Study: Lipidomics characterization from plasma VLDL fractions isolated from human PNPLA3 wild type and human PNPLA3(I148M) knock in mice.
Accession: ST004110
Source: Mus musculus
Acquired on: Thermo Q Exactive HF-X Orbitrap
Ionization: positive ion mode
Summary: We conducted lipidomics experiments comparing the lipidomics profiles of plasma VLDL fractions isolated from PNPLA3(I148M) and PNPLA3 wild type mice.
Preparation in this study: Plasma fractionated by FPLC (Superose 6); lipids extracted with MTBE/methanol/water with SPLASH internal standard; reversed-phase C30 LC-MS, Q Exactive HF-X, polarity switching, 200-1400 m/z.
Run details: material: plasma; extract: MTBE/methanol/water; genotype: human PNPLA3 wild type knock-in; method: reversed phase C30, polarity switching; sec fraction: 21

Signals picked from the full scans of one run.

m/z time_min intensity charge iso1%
735.6386 22.57 1.6e5 - -
228.1456 22.57 1.5e5 - -
830.7106 22.57 1.4e5 - -
240.1454 22.57 1.4e5 - -
344.1762 22.58 3.4e5 - -
406.2930 22.58 2.1e5 - -
509.4753 22.58 2.0e5 - -
943.8096 22.58 2.0e5 - -
745.7555 22.58 1.8e5 - -
969.8899 22.58 1.7e5 - -
267.1436 22.58 1.7e5 - -
227.1867 22.58 1.5e5 - -
1154.1543 22.58 1.4e5 - -
232.1654 22.58 1.3e5 - -
213.1097 22.60 3.8e5 - -
744.6749 22.60 1.8e5 - -
213.0867 22.60 1.7e5 - -
248.1120 22.60 1.7e5 - -
740.7024 22.60 1.7e5 - -
206.1330 22.60 1.2e5 - -
248.1242 22.61 2.3e5 - -
311.1448 22.61 1.7e5 - -
311.2558 22.61 1.6e5 - -
279.1577 22.61 1.3e5 - -
241.0696 22.61 1.2e5 - -
885.7894 22.63 2.8e5 1 54
770.6897 22.63 2.4e5 - -
951.8721 22.63 2.3e5 - -
215.1755 22.63 1.9e5 - -
331.2092 22.63 1.7e5 - -
301.1622 22.63 1.5e5 - -
1022.1025 22.63 1.5e5 - -
760.6667 22.64 4.9e5 1 47
341.2663 22.64 3.7e5 - -
443.3343 22.64 2.8e5 - -
341.1570 22.64 1.7e5 - -
365.1923 22.64 1.7e5 - -
220.1058 22.64 1.7e5 - -
322.2721 22.64 1.4e5 - -
376.3186 22.66 5.5e5 - -
517.2566 22.66 4.6e5 - -
946.8804 22.66 4.2e5 1 63
283.2244 22.66 3.4e5 - -
378.3213 22.66 1.7e5 - -
276.1068 22.67 3.9e5 - -
551.2411 22.67 3.4e5 - -
207.0852 22.67 3.2e5 - -
739.5738 22.67 3.1e5 1 44
444.3238 22.67 2.5e5 - -
766.7182 22.67 2.3e5 - -
483.2721 22.67 2.1e5 - -
941.8707 22.67 2.0e5 - -
993.0685 22.67 1.9e5 - -
297.1672 22.67 1.8e5 - -
255.2179 22.67 1.6e5 - -
304.1211 22.67 1.6e5 - -
443.1832 22.69 3.6e5 - -
272.1548 22.69 3.2e5 - -
814.7153 22.69 2.3e5 - -
547.2891 22.69 1.7e5 - -
496.3849 22.69 1.5e5 - -
942.8855 22.70 4.4e5 1 75
279.1064 22.70 4.0e5 - -
892.8607 22.70 2.5e5 - -
769.6920 22.70 2.2e5 - -
221.1012 22.70 2.0e5 - -
385.2927 22.70 1.6e5 - -
205.0749 22.70 1.4e5 - -
329.1936 22.72 1.8e5 - -
965.0369 22.72 1.8e5 - -
480.3920 22.72 1.3e5 - -
914.8547 22.73 4.3e5 1 45
335.9783 22.73 2.2e5 - -
972.8964 22.73 2.0e5 - -
1021.0990 22.73 1.9e5 - -
222.1348 22.73 1.6e5 - -
288.1303 22.73 1.5e5 - -
325.1983 22.73 1.3e5 - -
294.1551 22.75 2.8e5 - -
549.5384 22.75 2.4e5 - -
667.6626 22.75 2.3e5 - -
313.9963 22.75 2.3e5 - -
321.2644 22.75 2.1e5 - -
270.2427 22.76 5.5e5 - -
227.2118 22.76 4.2e5 - -
265.0907 22.76 4.2e5 - -
968.8849 22.76 3.6e5 - -
420.3323 22.76 3.3e5 - -
964.9116 22.76 3.1e5 - -
717.7256 22.76 2.5e5 - -
477.4783 22.76 2.0e5 - -
638.6278 22.76 2.0e5 - -
371.1020 22.76 2.0e5 - -
256.2272 22.76 1.9e5 - -
204.1241 22.76 1.7e5 - -
242.1248 22.76 1.4e5 - -
245.2263 22.78 3.7e5 - -
360.1806 22.78 3.5e5 - -
210.1602 22.78 2.9e5 - -
556.4426 22.78 2.9e5 - -
285.2576 22.78 2.8e5 - -
361.0334 22.78 2.5e5 - -
214.1802 22.78 2.3e5 - -
563.5342 22.78 2.2e5 - -
714.6593 22.78 2.1e5 - -
211.1693 22.78 2.1e5 - -
1099.0931 22.78 2.0e5 - -
701.7297 22.78 1.9e5 - -
876.8008 22.78 1.8e5 - -
311.2077 22.78 1.6e5 - -
213.1710 22.78 1.6e5 - -
239.1044 22.78 1.6e5 - -
251.1254 22.78 1.5e5 - -
700.6069 22.79 5.0e5 - -
336.3259 22.79 4.9e5 - -
205.1951 22.79 4.6e5 - -
493.4735 22.79 4.3e5 - -
224.8510 22.79 3.7e5 - -
211.1805 22.79 3.1e5 - -
1042.0274 22.79 2.9e5 - -
637.6250 22.79 2.8e5 - -
995.9862 22.79 2.6e5 1 88
279.1583 22.79 2.6e5 - -
537.5061 22.79 2.5e5 - -
235.2422 22.79 2.4e5 - -
299.2732 22.79 2.3e5 - -
354.2853 22.79 2.2e5 - -
549.4819 22.79 2.2e5 - -
366.3734 22.79 1.8e5 - -
263.1867 22.79 1.7e5 - -
271.2268 22.80 5.0e5 - -
509.4748 22.80 4.2e5 - -
719.6500 22.80 4.2e5 - -
261.2576 22.80 3.9e5 - -
521.5055 22.80 3.7e5 - -
221.2264 22.80 3.5e5 - -
723.5121 22.80 3.5e5 1 63
533.5412 22.80 2.8e5 - -
591.5679 22.80 2.7e5 - -
288.2533 22.80 2.6e5 - -
1025.9893 22.80 2.3e5 - -
987.9077 22.80 2.3e5 - -
249.2576 22.80 2.2e5 - -
343.1545 22.80 2.1e5 - -
310.3105 22.80 2.1e5 - -
567.4930 22.80 2.1e5 - -
329.2446 22.80 2.0e5 - -
408.3324 22.80 2.0e5 - -
453.3982 22.80 1.8e5 - -
212.1951 22.80 1.7e5 - -
229.1547 22.82 4.7e5 - -
213.1598 22.82 4.3e5 - -
713.6561 22.82 3.4e5 - -
371.3155 22.82 2.7e5 - -
341.1117 22.82 2.4e5 - -
450.3369 22.82 2.1e5 - -
328.2845 22.82 2.1e5 - -
381.3404 22.82 2.0e5 - -
309.1535 22.82 1.8e5 - -
208.1697 22.82 1.8e5 - -
716.6312 22.82 1.6e5 - -
619.5977 22.82 1.6e5 - -
257.1144 22.82 1.4e5 - -
239.1274 22.83 4.8e5 - -
261.2423 22.83 4.7e5 - -
354.3368 22.83 4.4e5 - -
278.2689 22.83 4.0e5 - -
219.0861 22.83 3.1e5 - -
332.1492 22.83 3.0e5 - -
384.3474 22.83 2.8e5 - -
286.2377 22.83 2.8e5 - -
1043.0305 22.83 2.5e5 - -
364.3055 22.83 2.0e5 - -
207.1493 22.83 2.0e5 - -
222.1714 22.83 1.8e5 - -
600.4688 22.83 1.8e5 - -
420.3468 22.83 1.8e5 - -
255.1450 22.83 1.7e5 - -
355.3684 22.83 1.7e5 - -
894.8491 22.85 4.4e5 1 63
277.1282 22.85 3.8e5 - -
338.2176 22.85 3.6e5 - -
505.5097 22.85 2.8e5 - -
717.6142 22.85 2.8e5 - -
306.3004 22.85 2.1e5 - -
262.0503 22.85 2.1e5 - -
283.1872 22.85 2.0e5 - -
217.1199 22.85 1.9e5 - -
212.1395 22.85 1.8e5 - -
565.5569 22.86 3.1e5 - -
859.7619 22.86 2.1e5 - -
277.2022 22.86 1.5e5 - -
453.3254 22.86 1.5e5 - -
254.1612 22.86 1.5e5 - -
321.2645 22.88 1.9e5 - -
947.8819 22.89 3.0e5 - -
895.8099 22.89 2.5e5 - -
466.3769 22.89 1.7e5 - -
751.5182 22.92 4.6e5 - -
992.9034 22.92 2.9e5 1 75
